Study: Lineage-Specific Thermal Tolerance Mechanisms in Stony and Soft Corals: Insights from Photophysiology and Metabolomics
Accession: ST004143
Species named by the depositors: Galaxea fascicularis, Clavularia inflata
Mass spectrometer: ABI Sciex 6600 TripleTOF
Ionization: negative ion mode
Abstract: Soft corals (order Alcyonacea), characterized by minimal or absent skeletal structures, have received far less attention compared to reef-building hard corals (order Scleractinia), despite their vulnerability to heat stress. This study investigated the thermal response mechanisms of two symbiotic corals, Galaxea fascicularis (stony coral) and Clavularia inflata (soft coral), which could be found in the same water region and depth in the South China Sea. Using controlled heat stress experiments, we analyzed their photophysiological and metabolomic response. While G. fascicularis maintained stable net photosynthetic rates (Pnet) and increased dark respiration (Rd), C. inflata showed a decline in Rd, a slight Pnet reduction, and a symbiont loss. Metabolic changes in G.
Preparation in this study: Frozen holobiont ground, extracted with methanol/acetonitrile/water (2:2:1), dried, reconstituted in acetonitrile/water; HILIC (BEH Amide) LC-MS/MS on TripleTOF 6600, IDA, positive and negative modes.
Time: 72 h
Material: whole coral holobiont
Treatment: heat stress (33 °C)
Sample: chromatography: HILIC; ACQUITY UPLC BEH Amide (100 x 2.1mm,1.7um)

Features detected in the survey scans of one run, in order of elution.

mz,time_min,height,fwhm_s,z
840.004,2.79,8.5e5,21,-
630.414,2.79,7.9e5,5,-
581.300,2.80,9.1e6,3,1
703.150,2.80,1.4e6,8,1
423.185,2.80,1.2e6,3,-
503.284,2.80,8.3e5,3,-
130.895,2.80,7.2e5,15,-
1009.525,2.81,4.2e6,11,1
93.009,2.81,4.2e6,4,-
999.505,2.81,2.9e6,5,1
997.490,2.81,1.8e6,4,1
569.301,2.81,1.2e6,3,-
1012.532,2.81,8.9e5,4,-
153.869,2.81,7.6e5,20,-
982.012,2.81,5.6e5,22,-
836.676,2.81,5.1e5,20,3
1007.514,2.82,3.3e6,12,-
593.256,2.82,1.9e6,3,-
200.057,2.82,1.5e6,5,-
329.233,2.82,1.3e6,11,-
257.078,2.82,7.5e5,3,-
106.041,2.83,7.5e6,5,-
649.208,2.83,7.3e6,3,1
665.184,2.83,2.4e6,3,-
653.203,2.83,1.9e6,3,-
110.025,2.83,1.8e6,9,-
667.182,2.83,1.6e6,3,-
327.218,2.83,1.6e6,17,-
138.823,2.83,1.3e6,3,-
837.507,2.83,1.1e6,5,-
731.175,2.83,1.0e6,3,-
126.987,2.83,9.4e5,14,-
220.911,2.83,8.7e5,11,-
121.041,2.83,6.7e5,10,-
155.866,2.83,6.5e5,19,-
84.009,2.83,6.3e5,23,-
723.301,2.83,5.8e5,8,-
283.264,2.83,5.7e5,5,-
217.036,2.83,5.6e5,5,-
260.787,2.83,5.3e5,9,-
647.526,2.83,4.8e5,6,-
575.254,2.84,1.9e6,3,-
981.497,2.84,1.7e6,10,-
985.522,2.84,1.5e6,11,1
696.664,2.84,8.0e5,5,-
153.937,2.84,4.9e5,7,-
553.269,2.85,4.2e6,3,1
182.938,2.85,2.6e6,18,-
983.511,2.85,2.5e6,12,1
946.008,2.85,9.4e5,7,-
265.145,2.85,8.5e5,4,-
224.812,2.85,5.0e5,8,-
716.177,2.86,5.0e6,4,1
670.422,2.86,7.4e5,5,-
1050.685,2.86,7.2e5,13,-
309.134,2.86,7.0e5,5,-
688.146,2.86,5.7e5,3,-
329.483,2.87,1.0e6,21,-
369.228,2.87,8.0e5,11,-
136.881,2.87,5.2e5,9,-
97.029,2.89,7.3e6,4,-
159.030,2.89,6.2e6,5,-
838.007,2.89,1.2e6,21,1
945.011,2.89,1.1e6,11,-
130.883,2.89,9.2e5,17,-
1050.019,2.89,8.9e5,18,-
981.345,2.89,8.6e5,19,-
230.951,2.89,7.5e5,3,-
286.913,2.89,6.2e5,3,-
93.009,2.90,4.5e6,3,-
453.334,2.90,4.0e6,3,-
171.008,2.90,4.0e6,4,-
136.028,2.90,2.2e6,4,-
197.808,2.90,2.1e6,9,-
682.216,2.90,2.0e6,4,1
173.005,2.90,1.4e6,4,-
409.311,2.90,1.2e6,4,-
325.202,2.90,1.2e6,13,-
583.362,2.90,1.1e6,2,1
78.919,2.90,1.1e6,15,-
228.954,2.90,9.8e5,3,-
73.131,2.90,9.2e5,3,-
80.917,2.90,9.1e5,9,-
199.805,2.90,8.5e5,10,-
230.025,2.90,5.3e5,11,-
195.811,2.91,1.4e6,5,-
525.238,2.91,1.0e6,2,-
130.884,2.91,9.5e5,5,-
219.081,2.91,8.1e5,4,-
86.001,2.91,6.5e5,17,-
175.051,2.91,5.7e5,13,-
766.006,2.91,5.2e5,7,-
464.987,2.91,5.0e5,15,-
198.079,2.91,4.9e5,12,-
693.336,2.91,4.8e5,18,-
720.301,2.92,1.0e6,12,-
328.484,2.92,8.1e5,22,-
178.927,2.92,7.7e5,17,-
450.196,2.92,6.9e5,5,-
1054.012,2.92,6.9e5,22,-
695.999,2.92,6.8e5,16,-
409.987,2.92,5.7e5,15,-
70.946,2.93,3.9e6,24,-
946.009,2.93,9.9e5,13,-
74.940,2.93,6.7e5,20,-
836.509,2.93,6.6e5,16,-
941.525,2.93,6.4e5,3,1
1079.517,2.93,4.8e5,5,-
106.041,2.94,7.4e6,7,-
722.318,2.94,1.6e6,11,-
515.993,2.94,8.6e5,11,-
425.174,2.94,5.3e5,14,-
785.004,2.94,5.3e5,16,-
331.480,2.94,4.7e5,12,-
193.979,2.96,2.2e6,24,-
315.139,2.96,1.3e6,3,-
973.472,2.96,1.0e6,9,1
499.657,2.96,9.3e5,19,-
694.668,2.96,7.7e5,22,-
943.015,2.96,7.5e5,11,-
281.151,2.96,7.1e5,3,-
723.301,2.96,5.4e5,5,-
461.991,2.96,5.2e5,11,-
94.925,2.97,8.7e6,8,-
112.999,2.97,5.1e6,9,-
173.009,2.97,2.7e6,7,-
389.210,2.97,2.3e6,3,1
498.991,2.97,1.0e6,18,-
330.481,2.97,8.8e5,14,-
355.984,2.97,8.2e5,16,-
411.179,2.97,7.3e5,5,-
723.320,2.97,5.8e5,7,-
659.156,2.98,3.9e6,4,1
309.207,2.98,1.1e6,4,-
545.253,2.98,1.1e6,13,-
115.004,2.98,1.0e6,7,-
391.262,2.98,5.4e5,10,-
405.278,3.00,2.5e6,11,1
498.325,3.00,8.7e5,23,-
891.509,3.00,7.1e5,8,-
838.673,3.00,6.6e5,21,-
1053.012,3.00,5.8e5,12,-
302.066,3.01,3.7e6,7,1
657.140,3.01,1.5e6,5,-
508.378,3.01,1.2e6,3,-
323.187,3.01,1.1e6,8,-
658.143,3.01,1.0e6,4,-
198.954,3.01,1.0e6,13,-
283.243,3.01,9.0e5,3,-
658.243,3.01,8.8e5,4,-
1079.016,3.01,7.7e5,13,-
195.042,3.01,7.5e5,5,-
979.348,3.01,7.5e5,20,-
153.031,3.01,7.3e5,6,-
1016.015,3.01,4.8e5,11,-
217.030,3.02,6.6e6,12,-
620.381,3.02,4.3e6,3,1
206.082,3.02,2.4e6,3,-
654.295,3.02,2.3e6,4,1
603.366,3.02,2.0e6,4,1
706.237,3.02,1.8e6,4,1
493.238,3.02,1.7e6,3,-
604.292,3.02,1.7e6,3,-
287.054,3.02,1.7e6,9,-
692.257,3.02,1.5e6,4,1
690.259,3.02,1.3e6,4,1
632.312,3.02,1.3e6,3,-
1157.701,3.02,1.1e6,3,-
656.246,3.02,1.1e6,5,-
944.013,3.02,9.9e5,15,-
305.047,3.02,9.9e5,3,-
640.266,3.02,9.6e5,3,-
634.310,3.02,9.2e5,3,-
112.040,3.02,8.3e5,7,-
606.289,3.02,7.9e5,3,-
784.337,3.02,7.4e5,9,-
724.312,3.02,7.3e5,9,-
695.304,3.02,7.3e5,5,-
642.265,3.02,7.1e5,3,-
710.233,3.02,6.5e5,3,-
292.943,3.02,6.3e5,4,-
377.246,3.02,6.0e5,14,-
294.941,3.02,5.2e5,13,-
803.451,3.03,1.7e6,6,1
582.378,3.03,1.5e6,5,-
805.463,3.03,1.4e6,6,-
415.281,3.03,1.3e6,3,-
197.065,3.03,1.1e6,9,-
403.262,3.03,1.1e6,17,-
217.036,3.03,9.3e5,3,-
694.002,3.03,9.0e5,22,-
610.409,3.03,9.0e5,8,-
829.466,3.03,9.0e5,9,1
465.299,3.03,8.3e5,5,-
441.169,3.03,7.8e5,16,-
109.030,3.03,7.2e5,11,-
1013.265,3.03,6.7e5,4,-
1052.683,3.03,6.7e5,15,-
160.842,3.03,6.5e5,10,-
831.478,3.03,6.2e5,11,-
